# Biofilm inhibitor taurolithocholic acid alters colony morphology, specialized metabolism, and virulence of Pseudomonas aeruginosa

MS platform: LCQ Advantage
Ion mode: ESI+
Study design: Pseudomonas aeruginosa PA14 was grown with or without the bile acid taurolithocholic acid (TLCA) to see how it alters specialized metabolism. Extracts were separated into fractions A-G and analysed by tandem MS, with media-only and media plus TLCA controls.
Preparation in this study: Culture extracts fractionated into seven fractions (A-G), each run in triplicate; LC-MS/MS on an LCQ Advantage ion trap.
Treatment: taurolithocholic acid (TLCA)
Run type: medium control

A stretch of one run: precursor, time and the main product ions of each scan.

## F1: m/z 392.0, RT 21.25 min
112.4:4 148.9:100 162.9:3 166.7:56 180.6:5 258.5:4 259.6:4 260.4:35 277.8:2 278.7:97 279.7:5

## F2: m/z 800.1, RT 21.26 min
408.8:38 615.7:100 715.3:87 717.5:46 769.1:38 778.0:92

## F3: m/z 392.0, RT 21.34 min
112.7:4 148.9:94 149.9:3 162.9:5 166.6:53 167.7:2 180.7:4 259.7:10 260.4:29 278.6:100 279.6:3

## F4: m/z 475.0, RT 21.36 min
316.8:11 333.7:6 334.5:82 344.8:6 348.5:22 350.8:6 351.4:14 352.3:100 362.8:41 365.9:74 366.6:21 378.5:8 379.3:10 380.3:85 393.6:27 394.5:59 398.2:7 475.0:28

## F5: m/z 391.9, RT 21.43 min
112.3:5 148.9:100 150.0:2 162.8:4 166.7:58 180.5:4 259.3:3 260.4:30 278.6:94 279.7:5

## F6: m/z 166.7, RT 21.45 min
104.5:14 107.0:17 108.9:9 119.2:19 119.9:100 120.9:11 124.4:15 130.6:23 134.6:83 138.6:5 149.0:68 151.7:21 152.4:45 166.7:64

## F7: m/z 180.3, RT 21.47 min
119.9:42 123.0:27 145.0:75 148.9:34 161.8:27 162.7:100 164.1:13 180.1:93

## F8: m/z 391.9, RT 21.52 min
112.5:5 148.9:100 149.9:3 162.8:4 166.7:45 180.5:4 259.4:4 260.3:27 277.9:11 278.7:91 279.8:4

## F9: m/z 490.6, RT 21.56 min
266.5:43 298.4:23 328.9:8 350.4:20 364.5:12 378.6:100 383.4:7 390.6:6 402.4:15 408.6:17 409.6:20 410.4:22 444.4:7 446.0:23 453.2:5 459.0:20 466.8:7 470.8:9

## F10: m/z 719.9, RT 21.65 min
415.6:14 454.6:16 463.7:54 519.0:12 524.0:33 532.3:11 544.5:16 576.0:7 620.1:2 635.4:35 645.1:42 653.9:9 675.9:14 677.9:100 702.3:4

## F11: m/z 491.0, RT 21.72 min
266.7:76 298.3:19 364.5:20 370.7:19 377.9:18 378.7:100 399.6:28 403.4:32 405.5:18 406.7:12 409.4:12 410.5:72 419.9:29 425.5:11 443.3:12 444.0:38 471.9:27 491.0:37

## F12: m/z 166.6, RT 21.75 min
74.7:8 96.8:6 104.9:10 106.9:7 119.8:81 120.8:21 129.5:7 133.7:7 134.5:100 139.1:5 148.8:30 151.4:19 152.5:73 166.8:37

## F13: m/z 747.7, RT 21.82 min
357.2:34 557.2:6 608.1:13 634.6:35 650.3:48 660.9:29 674.4:13 679.7:13 682.9:21 703.2:33 714.9:30 719.0:100 729.1:37

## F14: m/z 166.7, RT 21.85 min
119.8:100 133.8:21 134.6:60 148.6:18 151.4:7 152.4:62 166.7:5

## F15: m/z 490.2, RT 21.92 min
264.9:22 266.4:100 345.7:4 350.3:53 358.0:22 363.3:12 364.7:59 368.7:23 377.4:37 378.6:17 386.4:18 445.2:7 451.7:7 453.0:30 460.3:43 472.1:79 475.5:57 490.0:51

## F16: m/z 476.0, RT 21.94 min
334.0:12 334.7:43 335.8:20 348.3:14 349.0:13 350.5:23 352.1:92 353.3:44 362.8:50 366.4:64 367.5:22 378.5:18 380.3:100 381.4:56 393.7:37 394.4:49 395.5:15 475.9:39

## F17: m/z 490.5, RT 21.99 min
266.6:79 280.3:13 297.8:15 298.4:24 350.3:18 352.3:28 364.8:19 377.7:30 378.8:100 380.2:12 408.3:21 409.1:22 410.2:20 444.9:15 466.6:23 471.9:17 473.0:24 481.4:13

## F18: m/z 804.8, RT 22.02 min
334.2:9 349.0:4 366.5:3 413.0:92 414.0:100 432.4:8 446.6:8 464.4:5 557.2:7 616.6:5 675.0:8 690.5:5 691.8:9 693.0:44 696.9:4 705.1:9 706.6:8 722.8:6

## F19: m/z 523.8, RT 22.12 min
207.2:3 315.8:3 366.5:2 372.0:5 389.3:5 390.7:6 391.7:9 393.4:11 411.2:3 452.5:4 462.8:13 484.6:6 487.0:5 493.0:4 494.2:3 496.7:5 506.1:100 513.9:18

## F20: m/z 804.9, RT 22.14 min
413.0:100 414.0:78 414.9:14 432.5:7 441.5:3 446.4:7 449.5:4 675.1:9 687.2:6 693.1:72 706.8:4 723.2:5 723.9:7 724.6:5 757.9:5 766.1:3 804.6:8 805.2:66

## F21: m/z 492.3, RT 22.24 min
222.4:36 240.7:21 268.8:40 277.5:27 286.0:21 352.6:36 355.3:35 364.9:35 379.7:95 390.6:24 395.9:58 403.5:29 409.3:24 411.4:100 412.3:57 433.5:26 460.5:36 492.5:41

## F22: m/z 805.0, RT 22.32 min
333.9:4 334.6:4 412.9:60 414.0:51 414.9:7 432.5:10 460.5:3 675.1:11 693.2:32 706.5:16 713.1:3 722.1:3 723.9:11 737.0:3 775.8:3 777.0:3 786.2:4 805.2:100

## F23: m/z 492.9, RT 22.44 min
240.7:24 259.9:32 268.2:31 268.8:20 333.7:36 350.7:23 358.9:20 379.8:100 380.8:92 397.0:59 404.5:65 411.6:73 412.5:66 417.3:21 418.5:21 431.7:72 480.2:22 493.1:56

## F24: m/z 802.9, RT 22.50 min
389.0:20 413.1:9 444.7:100 492.4:64 624.1:74 713.7:47 737.8:29 785.0:51 803.1:14

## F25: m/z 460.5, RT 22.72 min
235.8:30 243.0:21 252.8:16 347.8:19 363.0:23 365.3:100 366.2:28 378.6:21 379.3:66 380.6:58 386.7:27 404.3:25 417.1:57 428.1:20 429.0:22 443.1:15 451.2:54 460.7:20

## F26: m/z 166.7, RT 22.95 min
73.4:5 94.5:15 105.0:10 108.5:7 119.8:73 120.7:4 133.8:25 134.6:69 139.0:8 148.8:47 151.8:31 152.5:100 166.8:88

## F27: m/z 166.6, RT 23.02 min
74.6:7 109.0:21 110.0:4 119.9:100 121.8:16 130.8:14 132.5:12 133.4:29 134.6:61 138.0:40 148.8:57 150.6:13 151.9:28 152.5:50 166.7:87

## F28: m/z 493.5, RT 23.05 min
212.9:23 268.6:26 300.3:63 354.2:34 361.6:25 367.0:21 379.9:41 380.7:100 383.7:30 396.1:23 398.2:50 399.2:18 409.2:32 410.2:21 412.2:59 418.5:69 472.3:29 493.1:22

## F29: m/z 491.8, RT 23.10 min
198.9:24 266.5:32 298.4:19 334.1:17 352.1:21 363.9:13 366.9:18 378.6:100 379.6:16 383.1:14 394.7:15 397.3:44 410.3:58 411.4:86 435.8:16 468.2:14 473.3:14 483.0:17

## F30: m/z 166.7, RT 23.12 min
73.6:17 84.7:18 110.1:9 119.8:66 120.8:24 123.7:4 132.7:3 133.6:17 134.5:100 137.6:12 139.0:16 147.7:28 148.8:66 152.3:79 166.7:55

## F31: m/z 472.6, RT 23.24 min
209.6:24 280.5:21 322.7:19 338.0:14 360.7:27 364.8:20 373.3:100 382.3:13 385.9:5 392.3:20 407.6:6 423.2:12 428.6:13 456.4:9 458.8:30 469.2:13 472.5:16

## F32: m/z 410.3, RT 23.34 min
150.9:9 239.9:8 244.7:10 278.9:13 290.7:54 304.7:64 313.5:100 325.2:19 350.8:12 353.9:17 364.7:16 367.1:23 369.6:16 383.4:15 385.4:19 392.0:31 396.7:26 402.3:49

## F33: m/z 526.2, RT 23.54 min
202.8:3 326.9:100 329.4:4 412.7:2 413.6:4 425.9:3 508.2:10 509.0:59 520.3:5 526.2:4

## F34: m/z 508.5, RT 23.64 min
237.1:17 316.0:20 368.5:63 376.8:41 384.5:19 388.9:56 390.6:19 392.7:100 395.8:31 413.1:45 421.7:45 426.8:30 463.6:24 489.3:69 490.4:18 492.5:48 506.6:52 508.9:75

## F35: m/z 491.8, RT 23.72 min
213.8:30 236.7:16 266.6:28 316.8:14 348.6:17 351.9:13 352.6:16 361.3:26 378.8:100 379.9:38 392.5:46 408.8:44 410.4:25 411.3:35 417.6:13 425.5:13 462.6:17 466.4:17

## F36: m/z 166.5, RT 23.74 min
74.7:11 107.0:5 119.9:100 120.9:6 122.8:11 129.9:6 132.6:14 133.7:8 134.6:33 147.8:4 148.7:19 151.2:2 151.8:24 152.4:18 166.6:20

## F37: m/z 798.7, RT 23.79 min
496.3:32 574.2:77 687.7:60 701.3:100 711.4:30 732.3:20 735.3:28 767.1:16 769.4:51 788.2:48 799.0:66

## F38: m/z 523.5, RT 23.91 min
250.4:22 295.2:26 351.9:19 381.1:26 383.5:27 405.5:23 406.4:31 421.8:39 426.2:100 442.7:45 445.8:26 449.0:35 459.6:31 469.0:83 478.5:57 479.5:14 511.2:83 518.4:68

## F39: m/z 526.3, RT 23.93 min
176.5:13 197.4:5 241.8:5 264.6:16 270.3:19 308.6:5 326.0:8 326.8:62 351.0:20 375.4:9 377.3:4 412.1:11 466.9:7 470.8:25 490.6:6 493.4:11 496.2:12 508.9:100

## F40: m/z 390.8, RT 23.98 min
112.5:6 148.9:100 162.9:7 165.7:3 166.7:61 180.6:5 259.7:7 260.5:17 277.9:2 278.6:69

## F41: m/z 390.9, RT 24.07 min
112.3:3 148.9:100 162.8:4 166.6:45 180.5:7 258.8:3 260.4:15 278.6:77

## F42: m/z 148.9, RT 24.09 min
101.7:3 114.5:4 115.7:5 116.5:100 134.5:41 148.9:20

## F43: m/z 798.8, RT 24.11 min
528.1:7 615.9:7 635.2:18 637.1:24 664.2:10 685.7:4 691.6:12 696.9:17 699.3:8 704.3:8 716.7:3 717.7:9 741.2:100 744.5:33 752.2:9 798.7:14

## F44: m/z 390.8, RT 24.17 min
112.6:3 148.9:100 162.9:5 166.6:48 180.5:5 259.5:3 260.4:20 278.6:77

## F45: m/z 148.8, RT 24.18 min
84.6:3 115.9:8 116.6:100 118.0:3 129.7:3 132.8:3 134.4:26 148.7:27

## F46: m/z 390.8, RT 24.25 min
112.5:5 148.9:100 162.9:6 165.8:4 166.7:52 180.7:3 260.4:18 278.7:70

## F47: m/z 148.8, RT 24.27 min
115.6:2 116.6:100 130.7:3 134.4:13 148.7:20

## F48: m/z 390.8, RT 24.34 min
112.6:4 148.9:100 162.9:5 166.7:54 180.7:4 259.4:2 260.4:17 278.6:69 311.2:2

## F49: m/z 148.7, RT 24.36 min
101.5:7 102.5:4 114.5:3 115.9:6 116.6:100 129.8:9 134.4:50 147.1:4 148.8:33

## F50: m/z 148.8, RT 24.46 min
101.7:5 115.8:3 116.5:100 129.8:4 131.3:3 134.6:22 148.7:20

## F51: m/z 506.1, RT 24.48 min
336.1:16 363.5:11 376.2:100 381.0:12 420.1:39 426.9:52 428.0:5 441.1:21 446.7:53 459.2:12 459.9:26 470.8:71 478.4:16 488.3:7 489.0:51 492.2:37 504.5:25

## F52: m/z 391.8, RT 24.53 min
112.3:4 148.9:100 163.0:4 166.6:47 180.6:6 259.9:7 260.5:22 277.8:4 278.7:74

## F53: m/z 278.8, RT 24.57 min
148.8:51 160.5:7 162.5:4 166.6:100 190.4:2 202.7:3 204.7:72 243.0:3 246.7:8 259.9:3 264.6:2 266.2:10 278.9:10

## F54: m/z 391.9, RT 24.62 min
112.5:3 148.9:100 162.9:2 166.6:59 180.5:3 259.7:9 260.5:28 277.8:2 278.6:95 279.7:6

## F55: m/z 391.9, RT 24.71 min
111.6:3 112.5:3 148.9:100 149.7:4 162.9:7 166.7:52 180.7:5 257.4:2 259.1:5 260.3:30 278.6:96 279.8:5

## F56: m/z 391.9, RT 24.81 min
112.6:3 148.9:94 149.9:4 162.8:3 166.7:51 180.7:5 257.2:2 259.1:4 260.4:34 277.9:3 278.6:100 279.7:3

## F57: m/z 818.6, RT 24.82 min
303.7:17 484.8:10 627.1:11 690.7:100 696.7:90 711.0:17 717.2:26 784.6:35 789.3:39 790.7:47 809.2:8 811.8:64

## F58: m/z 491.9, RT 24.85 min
249.0:17 266.6:71 285.3:30 298.2:20 315.6:17 334.6:23 366.1:17 369.0:16 378.7:100 379.8:36 389.0:22 397.6:20 400.0:17 410.3:53 411.3:39 425.9:40 446.2:19 466.8:17

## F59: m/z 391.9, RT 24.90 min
112.6:3 148.9:100 162.9:5 166.6:47 180.7:4 258.6:3 260.3:30 277.8:4 278.7:88 279.7:2

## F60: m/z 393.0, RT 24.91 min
112.5:5 148.9:91 149.9:48 150.9:7 166.6:39 167.7:16 180.8:4 239.3:5 257.7:3 259.7:11 260.6:19 261.3:38 277.3:3 278.7:48 279.7:100 280.7:10 391.4:6 392.8:8
